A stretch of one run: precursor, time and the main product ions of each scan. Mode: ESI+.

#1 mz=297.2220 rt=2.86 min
mz,intensity
81.070,8
87.044,6
96.038,6
100.116,12
104.072,11
112.111,100
112.117,33
113.118,8
116.071,14
124.073,7
128.074,15
130.978,7
132.112,8
138.053,12
139.069,7
140.066,7
145.040,9
149.106,10
151.039,9
154.089,7
156.065,43
165.111,6
168.062,7
168.073,8
171.099,9
174.967,9
186.154,7
198.113,8
198.146,22
200.070,37
233.157,9
249.158,7
252.105,16
263.100,9
280.085,11
280.201,9

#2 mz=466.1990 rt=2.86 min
mz,intensity
100.117,30
112.109,22
124.991,17
144.078,29
144.085,25
193.971,16
198.004,12
217.100,14
217.108,18
222.082,14
222.147,21
226.149,18
240.170,16
241.994,14
244.152,79
244.165,26
257.022,13
258.182,33
268.122,12
268.154,18
286.164,45
295.013,14
301.073,18
302.143,27
338.126,12
354.029,13
359.707,13
388.164,14
421.202,15
427.659,15
430.208,14
430.224,14
448.211,79
448.231,100
449.206,14
449.233,38

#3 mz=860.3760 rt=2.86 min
mz,intensity
210.147,10
210.159,5
214.159,3
228.157,3
229.163,3
246.167,3
282.076,1
309.110,3
335.165,1
346.081,1
358.118,2
360.190,2
360.218,3
432.226,3
459.094,2
478.225,1
484.104,1
491.177,2
503.700,1
547.999,1
554.164,1
584.668,2
593.044,2
660.941,1
689.766,2
694.810,1
722.310,2
829.345,3
842.283,3
842.359,16
842.384,6
843.324,2
843.362,14
843.400,4
844.410,2
860.375,100

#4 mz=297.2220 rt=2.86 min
mz,intensity
70.066,5
81.071,5
84.050,4
87.047,4
91.056,5
98.063,5
100.111,8
100.120,5
111.088,4
112.106,20
112.114,100
113.117,5
116.072,4
117.067,5
129.102,4
138.056,7
146.069,8
149.026,6
156.057,5
156.067,24
168.064,19
168.075,10
180.067,5
182.060,6
196.106,4
198.082,5
198.151,29
200.070,19
210.105,6
215.051,5
217.131,5
221.070,4
225.130,4
247.150,5
279.176,5
282.109,5

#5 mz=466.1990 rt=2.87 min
mz,intensity
70.065,10
85.027,9
112.116,6
126.052,7
137.078,7
168.074,6
199.071,8
214.121,13
222.155,9
226.140,6
240.156,9
241.162,6
244.145,7
244.161,28
251.078,7
258.163,8
258.175,14
286.163,10
286.177,8
296.083,6
300.023,6
301.093,6
303.831,6
319.180,6
344.211,8
352.776,6
356.134,6
384.109,6
384.157,12
421.210,7
430.164,7
430.221,19
448.218,100
448.240,13
449.212,15
466.203,35

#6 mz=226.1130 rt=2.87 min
mz,intensity
55.055,3
65.995,4
78.036,4
79.988,9
79.993,34
82.055,3
82.068,3
83.085,5
86.023,9
86.095,2
92.025,4
93.989,50
96.047,4
96.063,2
96.078,4
98.060,4
101.020,3
101.026,3
108.049,6
124.027,3
126.047,6
126.056,42
127.055,3
127.060,2
127.085,2
132.003,4
140.107,3
144.065,100
145.011,6
145.023,4
145.063,4
149.022,7
155.027,2
162.100,3
167.997,3
181.074,2

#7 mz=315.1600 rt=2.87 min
mz,intensity
86.099,9
108.075,6
109.081,10
112.120,8
113.121,7
116.071,10
122.085,7
126.053,7
144.107,6
165.076,7
173.133,7
177.137,18
177.145,8
191.158,7
207.140,6
219.149,47
219.159,27
221.169,10
233.167,29
235.157,7
237.161,55
238.167,8
239.103,6
243.146,9
243.157,19
249.162,21
251.177,11
261.159,100
262.163,16
267.168,7
271.029,6
279.168,51
279.187,14
280.175,8
297.179,52
298.186,9

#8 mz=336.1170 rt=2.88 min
mz,intensity
70.066,3
82.071,5
83.088,7
116.055,3
121.066,3
122.072,4
128.049,3
146.070,4
151.081,3
157.112,5
160.988,3
162.056,4
163.045,3
175.040,3
190.052,7
191.035,4
207.062,3
208.059,4
208.136,4
218.046,55
219.052,4
236.057,36
238.111,3
254.065,100
254.109,3
255.066,3
257.108,4
260.096,3
276.089,3
276.160,3
286.074,6
291.162,3
292.158,3
300.178,4
300.225,5
304.121,3

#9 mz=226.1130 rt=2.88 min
mz,intensity
55.054,4
65.992,4
70.072,2
77.041,2
79.991,16
80.048,3
80.053,5
81.043,2
83.088,5
86.023,8
91.054,3
92.025,2
93.990,66
95.062,3
96.036,4
98.057,4
98.064,6
98.103,6
101.024,5
102.993,5
126.057,46
127.064,3
132.008,2
144.068,100
144.098,2
145.010,13
145.022,3
145.066,4
149.020,6
154.879,3
167.997,8
183.077,2
186.064,2
208.127,2
208.139,7
209.088,3

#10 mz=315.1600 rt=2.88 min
mz,intensity
101.028,6
107.056,6
116.076,9
121.081,5
123.093,5
125.074,5
131.065,6
170.087,7
172.089,6
177.135,10
177.146,23
186.018,8
189.142,5
202.163,7
205.131,8
213.078,5
215.043,5
215.061,6
216.071,5
219.147,45
219.156,20
220.151,7
233.064,6
233.166,24
237.164,22
238.158,9
239.127,8
249.157,18
251.178,11
261.161,100
262.162,15
268.160,8
279.171,99
280.171,10
297.175,20
299.096,5

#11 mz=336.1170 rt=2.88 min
mz,intensity
72.080,3
96.057,5
98.069,4
121.068,6
124.079,3
135.047,4
147.095,3
153.154,3
158.068,4
158.971,3
175.037,4
175.059,4
176.088,7
177.064,4
178.099,3
179.071,5
190.055,4
207.067,6
208.058,5
211.117,3
218.046,47
231.067,6
236.048,7
236.057,22
237.083,5
238.108,3
243.040,3
246.115,3
249.132,3
252.163,5
254.068,100
255.073,13
258.111,3
275.163,3
300.180,4
323.106,3

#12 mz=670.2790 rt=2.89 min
mz,intensity
112.119,2
115.034,2
115.047,2
132.067,2
142.075,1
157.057,1
175.053,3
175.063,15
196.131,6
214.144,37
214.153,12
215.151,6
215.158,2
232.151,15
232.162,13
233.164,2
236.132,1
244.154,3
258.175,3
275.006,2
285.125,1
346.188,4
358.933,2
365.205,2
462.188,1
520.223,2
520.256,2
525.920,1
537.250,2
538.242,2
586.239,1
628.245,1
640.645,1
652.284,100
653.271,20
653.303,11

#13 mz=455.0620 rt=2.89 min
mz,intensity
87.097,2
110.977,11
115.006,11
127.040,5
128.982,3
128.991,7
133.017,3
154.967,13
171.033,4
173.049,19
173.060,3
175.052,4
187.030,43
191.061,11
197.098,4
204.981,3
213.008,100
214.009,4
217.088,3
227.014,2
231.020,47
232.023,5
245.068,2
271.045,6
289.013,2
289.041,3
289.054,23
289.068,24
290.064,2
290.074,4
358.207,3
393.183,3
397.087,3
437.205,12
437.236,4
438.227,3

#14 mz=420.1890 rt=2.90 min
mz,intensity
105.057,12
105.074,11
108.049,16
108.086,17
109.033,15
127.039,100
146.080,11
159.072,34
164.984,12
168.076,12
178.116,17
178.124,30
179.137,16
193.150,15
193.971,13
202.016,17
208.133,18
213.094,11
222.149,24
226.146,69
228.097,19
228.160,64
229.072,14
240.157,15
244.154,27
247.000,14
255.131,12
258.178,13
262.939,16
333.126,12
363.162,20
384.203,26
402.201,33
402.216,41
403.211,18
403.228,19

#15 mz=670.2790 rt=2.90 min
mz,intensity
97.033,2
115.042,5
127.044,2
142.132,2
157.051,2
175.061,7
175.070,3
178.133,2
214.141,17
214.151,19
215.152,3
215.160,2
232.155,23
232.165,8
243.111,2
244.159,7
252.120,2
254.144,2
346.184,7
347.209,2
364.189,2
364.200,3
367.081,2
463.052,2
478.231,2
478.252,2
483.207,2
504.178,2
508.653,2
520.243,3
539.245,2
600.179,3
617.257,2
634.272,2
652.286,100
653.288,30

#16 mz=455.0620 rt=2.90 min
mz,intensity
110.975,6
110.981,7
111.983,3
115.010,12
128.984,8
153.095,4
154.956,4
154.968,17
167.086,2
173.043,10
173.052,9
173.060,3
174.047,2
182.021,2
187.030,37
196.053,2
202.037,2
213.008,100
214.006,3
214.014,4
231.020,49
232.029,4
245.017,5
245.069,4
258.128,2
258.205,2
271.046,4
271.055,3
289.063,47
290.073,3
315.078,3
340.140,2
341.210,2
343.127,2
387.120,2
412.182,3

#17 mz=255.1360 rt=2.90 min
mz,intensity
95.063,26
95.069,15
95.085,13
97.065,17
99.045,14
108.076,18
109.077,26
110.063,14
111.101,19
112.112,23
114.058,22
121.066,27
128.070,21
136.072,21
136.087,16
137.070,13
137.078,29
138.061,15
138.135,14
146.064,17
155.075,18
155.086,58
160.115,13
165.072,14
169.976,16
173.094,20
173.102,26
173.891,13
174.031,18
191.155,22
196.090,20
196.131,14
213.106,100
219.147,68
237.156,16
238.163,15

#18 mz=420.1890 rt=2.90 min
mz,intensity
69.031,9
95.054,11
96.043,14
96.049,10
105.044,8
108.037,11
108.044,11
112.109,14
113.064,11
127.040,29
146.079,15
149.081,15
178.112,8
178.127,36
183.028,10
193.962,14
208.134,13
222.121,8
226.144,41
228.155,12
228.165,10
240.158,10
244.153,20
244.165,8
246.181,8
247.092,8
257.104,10
258.165,22
258.176,9
295.069,10
359.140,9
384.171,11
402.211,100
403.224,9
407.195,18
420.184,8

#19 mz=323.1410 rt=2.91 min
mz,intensity
96.049,1
112.087,6
114.100,1
117.036,6
129.110,2
129.119,6
130.098,3
130.975,1
133.031,4
134.077,2
145.028,36
145.036,12
146.033,5
146.062,2
147.125,5
161.028,3
174.056,2
176.075,2
177.055,100
178.059,4
187.073,1
190.067,2
193.040,2
193.054,10
234.117,4
241.121,2
242.099,1
242.108,3
246.114,2
263.141,2
277.086,2
277.151,2
282.954,2
305.163,2
306.142,2
306.173,1

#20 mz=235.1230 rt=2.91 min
mz,intensity
72.083,2
77.042,7
84.085,3
93.054,3
101.022,2
104.059,4
105.034,100
105.042,26
106.035,7
106.070,4
108.080,2
109.077,3
117.068,3
121.068,2
134.060,5
136.079,5
138.025,2
141.051,3
147.056,2
150.059,2
152.070,9
152.078,4
153.071,14
154.042,3
154.050,5
154.056,4
154.066,4
161.067,2
165.086,3
172.084,3
175.125,12
176.031,3
176.080,2
176.108,22
177.113,2
207.125,3

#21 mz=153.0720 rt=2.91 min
mz,intensity
58.065,3
66.033,3
80.047,9
80.055,2
93.061,2
94.053,2
94.058,4
94.065,9
94.074,4
95.059,5
95.064,2
104.047,2
105.057,2
107.062,9
107.069,7
107.079,6
108.070,8
108.081,7
109.053,11
109.069,2
109.077,10
110.064,3
110.075,2
110.087,13
111.087,2
117.056,2
121.077,30
122.082,51
122.089,50
123.093,100
124.096,2
135.091,51
135.100,9
136.036,2
136.090,2
136.100,5

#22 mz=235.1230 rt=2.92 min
mz,intensity
67.063,2
77.039,4
77.047,2
93.073,3
99.008,2
100.012,2
105.034,100
106.037,6
107.072,3
109.054,3
115.093,3
120.092,2
122.063,4
124.089,2
134.061,3
136.082,3
137.070,3
144.053,2
149.034,2
152.071,3
153.061,2
153.077,13
154.046,7
154.056,13
172.047,3
174.101,2
175.119,9
175.129,5
175.137,3
176.111,27
176.136,2
177.066,3
177.112,3
217.112,2
218.130,2
220.958,2

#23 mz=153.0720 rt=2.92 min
mz,intensity
70.942,3
78.046,3
80.045,4
81.053,3
82.060,5
82.067,5
92.056,4
93.064,4
94.069,13
95.057,6
95.069,7
96.068,6
96.082,5
107.058,6
107.064,6
107.071,7
108.048,4
108.067,10
109.075,11
109.085,7
110.090,4
111.082,4
121.077,99
122.048,3
122.085,94
123.086,24
123.094,100
124.004,5
124.096,23
127.066,4
131.062,3
135.091,57
136.043,3
136.099,11
151.057,3
153.071,7

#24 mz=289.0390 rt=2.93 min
mz,intensity
81.067,20
94.068,14
98.097,24
105.039,35
109.069,15
109.079,30
114.056,16
116.057,30
130.087,22
144.088,13
145.014,35
147.043,13
151.028,33
160.034,17
160.048,17
160.993,22
161.046,14
162.056,18
167.114,16
168.090,12
173.083,15
174.056,13
183.110,16
184.095,18
188.068,16
192.076,22
192.102,26
197.079,15
198.050,15
198.080,21
198.093,16
202.072,15
202.132,14
208.058,100
246.053,13
272.156,16

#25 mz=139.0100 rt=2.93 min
mz,intensity
63.945,13
65.039,81
80.948,9
80.974,6
81.076,5
83.051,6
91.052,5
93.026,6
93.036,44
94.029,12
94.061,5
95.061,5
95.072,9
96.043,5
97.071,4
98.988,6
107.071,5
109.006,6
110.067,15
111.065,5
113.037,5
121.027,100
122.030,5
122.101,5
137.035,7

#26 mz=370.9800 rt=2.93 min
mz,intensity
84.084,20
102.061,10
108.080,9
112.110,10
114.091,100
116.998,10
129.108,11
131.115,11
135.081,10
139.074,10
139.084,17
157.087,26
159.113,11
174.106,9
175.093,9
197.061,33
206.122,13
208.973,21
213.985,9
223.149,10
227.025,9
227.178,25
237.078,14
246.105,9
263.135,10
264.088,11
270.181,12
271.047,10
271.983,9
278.077,10
280.118,17
283.069,9
283.163,11
324.161,10
325.084,10
354.245,24

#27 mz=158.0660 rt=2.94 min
mz,intensity
89.039,2
91.055,15
92.058,2
115.054,50
116.050,2
116.060,5
117.057,2
117.066,4
130.062,3
131.070,2
131.082,1
140.046,1
140.054,2
141.067,2
142.065,25
143.074,100
144.072,3
144.079,6
156.088,5

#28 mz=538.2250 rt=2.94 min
mz,intensity
97.028,6
127.039,3
132.067,5
157.050,4
175.060,20
175.067,4
175.080,5
190.124,4
191.059,6
213.008,6
213.021,5
214.144,100
215.144,5
215.154,9
231.020,4
232.155,47
233.172,4
271.060,3
276.153,9
277.202,3
289.050,6
289.066,15
310.159,4
355.069,3
364.189,3
386.184,4
387.070,3
388.199,5
426.157,4
430.211,3
439.234,5
458.184,3
504.166,4
520.238,83
521.239,23
538.227,5

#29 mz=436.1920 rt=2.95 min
mz,intensity
108.043,11
108.055,6
108.078,6
108.086,6
120.081,6
126.058,14
132.065,9
135.085,7
136.078,7
142.132,5
165.148,5
176.069,7
186.083,8
190.127,8
193.078,6
195.006,12
208.139,16
213.090,7
221.059,8
223.054,6
226.138,13
226.147,6
228.154,7
244.153,100
257.051,5
262.170,6
265.149,6
303.095,6
345.076,7
347.173,10
392.162,6
400.198,36
418.184,5
418.210,75
418.305,5
419.214,13

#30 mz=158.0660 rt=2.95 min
mz,intensity
72.985,1
89.037,2
90.052,1
91.052,3
91.058,11
115.054,48
115.062,17
116.057,12
117.062,6
117.073,1
118.061,3
118.069,1
128.049,2
129.059,3
129.068,2
130.063,4
130.070,5
131.071,2
140.052,2
141.068,2
142.066,16
143.073,100
144.079,17
154.064,2
156.080,3
156.087,2

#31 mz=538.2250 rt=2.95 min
mz,intensity
85.030,4
97.027,5
99.043,2
115.035,4
115.042,4
127.035,2
127.042,8
128.044,3
157.049,3
175.058,12
214.145,84
215.143,8
215.160,5
232.157,46
233.164,9
270.042,2
271.059,3
289.063,4
328.178,3
340.132,3
341.109,3
346.188,3
347.191,3
352.151,3
388.202,8
389.204,4
416.201,3
433.106,3
445.103,3
473.221,3
517.150,4
520.241,100
520.279,6
521.231,6
521.251,11
529.703,3

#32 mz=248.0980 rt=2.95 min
mz,intensity
78.038,2
83.086,4
85.033,3
92.060,3
94.069,2
106.069,2
107.062,2
114.097,4
117.027,3
120.050,2
120.954,2
121.067,4
122.060,3
124.041,14
130.066,3
130.073,3
138.028,3
138.133,2
143.033,7
144.045,2
145.076,5
146.095,3
148.074,3
149.071,5
149.089,3
157.096,3
166.050,100
167.052,15
172.047,3
172.972,2
174.050,3
193.065,2
202.168,3
218.108,2
230.122,4
248.097,2

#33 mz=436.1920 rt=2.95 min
mz,intensity
95.998,6
108.045,20
108.056,11
108.082,17
109.087,7
115.039,12
115.047,6
126.056,18
139.057,14
144.071,7
145.047,10
153.037,6
172.118,13
174.043,10
178.121,7
190.121,19
208.112,8
208.132,18
211.109,7
226.144,41
244.155,81
245.164,14
245.179,6
266.133,6
280.170,10
283.062,7
293.136,8
298.030,7
355.069,22
382.185,8
400.193,61
400.210,32
418.151,14
418.211,100
419.202,7
420.133,7

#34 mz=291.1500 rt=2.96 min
mz,intensity
72.083,2
91.054,4
107.084,3
114.106,4
115.012,2
118.064,1
119.043,2
119.053,9
128.118,17
136.061,2
145.074,2
145.081,1
146.061,5
147.044,100
147.082,1
148.042,2
148.050,2
159.058,1
160.038,2
160.991,4
161.020,2
164.068,2
174.057,3
184.036,1
192.069,2
193.148,2
210.064,1
210.075,11
210.084,6
217.135,1
218.121,11
246.118,2
256.135,3
273.171,3
274.071,2
274.155,2

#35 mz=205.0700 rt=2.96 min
mz,intensity
56.967,5
79.052,4
91.057,4
106.066,16
107.063,3
108.045,4
109.059,3
117.055,3
117.062,3
119.047,6
120.050,4
123.093,6
123.098,4
124.074,13
124.082,7
127.056,21
132.043,4
146.063,5
148.103,5
149.051,3
149.081,5
151.057,4
152.069,3
159.067,11
163.041,4
163.049,6
165.071,12
166.070,4
178.079,17
179.090,8
189.071,34
190.080,82
191.085,6
202.070,7
202.087,18
203.088,100

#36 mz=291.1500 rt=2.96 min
mz,intensity
107.055,4
114.107,3
115.091,3
119.045,7
119.054,6
120.057,4
127.070,3
128.118,12
131.080,4
138.051,4
146.069,3
147.045,100
148.049,6
161.037,3
164.070,6
171.040,6
174.054,3
176.118,3
191.088,6
191.123,3
192.056,4
192.070,7
205.146,3
210.079,36
210.117,4
212.096,4
217.136,4
218.117,4
218.132,4
220.091,3
223.102,5
245.139,3
245.165,3
246.155,5
246.962,3
266.129,8

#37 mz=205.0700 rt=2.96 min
mz,intensity
79.051,5
91.054,5
93.057,5
103.051,7
103.064,6
107.077,7
108.046,5
109.053,11
120.079,6
123.090,10
124.076,11
124.081,31
124.088,7
127.056,19
128.058,12
128.066,5
129.068,5
131.051,5
131.072,11
132.043,5
132.051,5
146.065,5
159.066,6
160.077,8
163.051,7
165.072,17
165.084,8
176.074,8
178.081,14
189.070,37
189.085,7
190.080,91
191.085,23
192.103,5
202.083,32
203.086,100

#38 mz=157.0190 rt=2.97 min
mz,intensity
53.007,6
67.056,17
71.015,16
71.023,29
79.061,6
83.082,5
89.040,11
90.035,6
91.056,7
93.040,9
99.010,19
102.044,5
103.014,7
103.052,5
103.057,5
110.101,19
111.039,5
111.046,15
111.996,9
115.037,8
115.055,44
116.048,5
116.064,5
121.006,6
127.056,5
128.061,12
128.068,8
130.062,6
140.052,5
142.060,5
142.070,14
142.080,10
143.075,100
155.078,6

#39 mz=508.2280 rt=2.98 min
mz,intensity
86.101,8
103.048,8
110.073,99
111.075,8
112.120,15
116.072,13
147.131,8
156.077,25
156.084,8
209.107,15
214.026,10
227.115,100
231.064,13
244.148,10
251.150,10
269.138,8
284.171,10
340.211,10
348.123,8
367.189,11
373.204,10
391.211,93
392.213,41
397.234,8
398.142,10
419.207,67
420.209,16
429.129,8
433.083,8
437.217,23
438.221,19
444.205,10
488.282,8
490.247,22
491.176,11
491.225,14

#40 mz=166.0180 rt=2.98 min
mz,intensity
78.035,30
78.042,13
79.054,4
80.047,13
80.054,5
83.022,5
84.960,100
85.070,5
91.053,12
92.027,4
94.053,4
96.018,3
103.017,3
106.033,8
106.985,4
107.048,6
107.062,9
108.070,7
110.063,4
113.050,4
120.042,6
120.049,3
121.068,8
121.076,51
122.026,7
122.032,4
122.086,9
123.035,3
124.039,25
124.047,27
128.052,5
137.104,4
139.048,4
140.050,12
141.074,14
152.063,51

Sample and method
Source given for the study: cover crops
Preparation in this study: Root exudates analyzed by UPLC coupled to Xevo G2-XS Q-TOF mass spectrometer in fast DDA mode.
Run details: material: root exudate
Title: CoverCrop RootExudates LCMS/MS DDA
Repository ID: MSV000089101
